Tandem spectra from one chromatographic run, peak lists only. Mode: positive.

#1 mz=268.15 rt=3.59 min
m=91.0544 i=0.05 / m=98.9840 i=1.00 / m=116.9945 i=0.04 / m=117.0702 i=0.15 / m=119.0485 i=0.04 / m=120.0526 i=0.06 / m=145.1005 i=0.11 / m=173.0962 i=0.07 / m=205.1211 i=0.05 / m=233.1156 i=0.20

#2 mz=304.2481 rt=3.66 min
m=53.0025 i=0.06 / m=55.0545 i=0.12 / m=69.0701 i=0.69 / m=111.1166 i=1.00 / m=199.1690 i=0.14

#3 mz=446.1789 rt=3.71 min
m=229.1208 i=0.20 / m=295.1322 i=0.04 / m=307.1283 i=0.07 / m=325.1435 i=0.17 / m=369.1281 i=0.08 / m=387.1422 i=0.43 / m=405.1522 i=1.00

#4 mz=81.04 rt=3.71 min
m=53.9979 i=0.37 / m=54.0343 i=1.00

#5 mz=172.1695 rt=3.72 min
m=53.0027 i=0.01 / m=57.0702 i=0.10 / m=60.0445 i=0.19 / m=62.9289 i=0.01 / m=74.0965 i=0.03 / m=116.1068 i=0.24 / m=126.1106 i=0.01 / m=130.1587 i=0.14 / m=172.1694 i=1.00

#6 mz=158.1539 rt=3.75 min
m=57.0703 i=0.16 / m=102.0911 i=0.35 / m=158.1532 i=1.00

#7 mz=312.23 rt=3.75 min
m=91.0544 i=0.12 / m=92.0573 i=0.05 / m=98.9840 i=1.00 / m=119.0497 i=0.14 / m=120.0529 i=0.10 / m=155.0474 i=0.06 / m=175.1123 i=0.05

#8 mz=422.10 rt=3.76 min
m=102.0373 i=0.31 / m=139.0550 i=0.08 / m=140.0620 i=0.07 / m=148.0427 i=0.13 / m=149.0162 i=0.04 / m=166.0651 i=0.07 / m=167.0724 i=0.20 / m=173.0148 i=0.05 / m=175.0310 i=0.06 / m=182.0272 i=0.07 / m=230.0370 i=0.50 / m=258.0308 i=1.00 / m=286.0277 i=0.88 / m=318.0549 i=0.50 / m=376.0583 i=0.08 / m=422.1032 i=0.20

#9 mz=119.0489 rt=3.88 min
m=65.0388 i=0.34 / m=65.1598 i=0.04 / m=81.3849 i=0.04 / m=91.0544 i=1.00 / m=119.0496 i=0.37

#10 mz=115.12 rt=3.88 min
m=55.0545 i=0.34 / m=57.0574 i=0.05 / m=72.0807 i=1.00 / m=74.0965 i=0.27 / m=115.1234 i=0.04

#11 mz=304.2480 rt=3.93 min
m=53.0023 i=0.05 / m=55.0547 i=0.11 / m=69.0700 i=0.66 / m=111.1164 i=1.00 / m=199.1685 i=0.14

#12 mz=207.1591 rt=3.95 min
m=57.0702 i=0.09 / m=59.0494 i=0.18 / m=73.0650 i=1.00 / m=89.0596 i=0.28 / m=131.1074 i=0.04

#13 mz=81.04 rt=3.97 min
m=53.9979 i=0.38 / m=54.0340 i=1.00

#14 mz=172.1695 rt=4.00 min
m=53.0027 i=0.01 / m=57.0702 i=0.10 / m=60.0445 i=0.18 / m=74.0965 i=0.01 / m=116.1069 i=0.22 / m=130.1588 i=0.14 / m=172.1694 i=1.00

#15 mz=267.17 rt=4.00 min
m=65.0389 i=0.04 / m=91.0544 i=0.14 / m=98.9840 i=1.00 / m=116.9945 i=0.05 / m=119.0486 i=0.34

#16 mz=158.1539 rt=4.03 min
m=53.0023 i=0.03 / m=57.0703 i=0.14 / m=102.0911 i=0.31 / m=113.1150 i=0.01 / m=158.1532 i=1.00

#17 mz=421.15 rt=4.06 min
m=69.0994 i=0.02 / m=160.1200 i=0.04 / m=245.1145 i=0.24 / m=256.7739 i=0.03 / m=270.8076 i=0.03 / m=287.1236 i=0.04 / m=310.0590 i=0.03 / m=311.1284 i=0.04 / m=313.9320 i=0.03 / m=363.0952 i=0.03 / m=403.1337 i=0.18 / m=421.1505 i=1.00

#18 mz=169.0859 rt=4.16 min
m=67.0544 i=0.04 / m=69.0336 i=0.35 / m=79.0545 i=0.12 / m=81.0696 i=0.20 / m=83.0492 i=0.04 / m=85.0651 i=0.15 / m=99.0802 i=0.15 / m=109.0645 i=0.51 / m=111.0442 i=1.00 / m=123.0806 i=0.45 / m=127.0750 i=0.63 / m=151.0751 i=0.18 / m=169.0851 i=0.70

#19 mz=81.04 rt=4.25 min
m=53.9977 i=0.30 / m=54.0343 i=1.00

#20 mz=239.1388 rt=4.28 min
m=67.0544 i=0.05 / m=80.0492 i=0.09 / m=84.0811 i=0.18 / m=119.0732 i=0.04 / m=134.0963 i=1.00 / m=193.1324 i=0.07 / m=197.1289 i=0.22 / m=239.1377 i=0.13

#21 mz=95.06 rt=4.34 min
m=53.9978 i=1.00 / m=54.0343 i=0.75 / m=95.0602 i=0.12

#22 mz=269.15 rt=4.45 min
m=53.0389 i=0.05 / m=55.0543 i=0.11 / m=56.0498 i=0.09 / m=67.0545 i=0.31 / m=79.0538 i=0.11 / m=81.0698 i=0.15 / m=83.0602 i=0.15 / m=84.0445 i=1.00 / m=91.0544 i=0.04 / m=93.0701 i=0.05 / m=95.0856 i=0.62 / m=101.0704 i=0.12 / m=105.0703 i=0.05 / m=117.0703 i=0.05 / m=123.0807 i=0.37 / m=129.0656 i=0.17 / m=130.0502 i=0.71 / m=134.0964 i=0.05 / m=140.1075 i=0.10 / m=147.0768 i=0.22 / m=209.1161 i=0.11 / m=234.1219 i=0.12 / m=269.1497 i=0.04

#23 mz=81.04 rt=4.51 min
m=53.9978 i=0.38 / m=54.0343 i=1.00

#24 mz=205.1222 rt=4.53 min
m=55.0547 i=0.04 / m=79.0538 i=0.05 / m=91.0545 i=0.37 / m=105.0702 i=0.06 / m=107.0490 i=0.65 / m=115.0545 i=0.14 / m=117.0703 i=0.46 / m=118.0774 i=0.05 / m=119.0852 i=0.10 / m=129.0696 i=0.04 / m=131.0846 i=0.07 / m=159.1169 i=0.52 / m=163.0755 i=0.56 / m=177.0913 i=0.04 / m=177.1258 i=0.07 / m=195.1019 i=0.08 / m=205.1214 i=1.00

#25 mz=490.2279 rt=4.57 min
m=55.0545 i=0.05 / m=91.0544 i=0.10 / m=115.0547 i=0.06 / m=117.0703 i=0.27 / m=159.1177 i=1.00 / m=261.1493 i=0.14 / m=279.1576 i=0.14

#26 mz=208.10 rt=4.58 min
m=65.0387 i=0.08 / m=90.0550 i=0.31 / m=91.0545 i=1.00 / m=103.0546 i=0.07 / m=120.0804 i=0.24

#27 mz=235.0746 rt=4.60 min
m=58.9952 i=0.05 / m=72.0445 i=1.00 / m=76.0218 i=0.22 / m=84.0444 i=0.04 / m=88.0392 i=0.17 / m=106.0318 i=0.14 / m=112.0396 i=0.10 / m=118.0322 i=0.13 / m=130.0500 i=0.11 / m=146.0265 i=0.07 / m=147.0580 i=0.07 / m=193.0632 i=0.09

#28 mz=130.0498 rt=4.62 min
m=56.0498 i=0.17 / m=84.0446 i=1.00

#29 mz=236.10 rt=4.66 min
m=55.0547 i=0.07 / m=58.9952 i=0.05 / m=62.9293 i=0.25 / m=64.9274 i=0.23 / m=84.0445 i=0.05 / m=130.0500 i=0.09 / m=131.0531 i=0.10 / m=171.8713 i=0.05 / m=177.0575 i=0.10 / m=189.8819 i=1.00 / m=195.0864 i=0.05 / m=212.8974 i=0.48

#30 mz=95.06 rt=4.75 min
m=53.9978 i=1.00 / m=54.0340 i=0.56 / m=95.0601 i=0.22

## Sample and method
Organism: Homo sapiens
MS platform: Q Exactive
Preparation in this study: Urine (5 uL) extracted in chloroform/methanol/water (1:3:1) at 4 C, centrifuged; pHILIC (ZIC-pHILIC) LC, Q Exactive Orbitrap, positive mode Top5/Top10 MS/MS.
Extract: chloroform/methanol/water (1:3:1)
Method: pHILIC, Q Exactive, positive mode MS/MS
Material: urine
Smoking: NonSmoker
Clinical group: resistant hypertension patients
Dataset: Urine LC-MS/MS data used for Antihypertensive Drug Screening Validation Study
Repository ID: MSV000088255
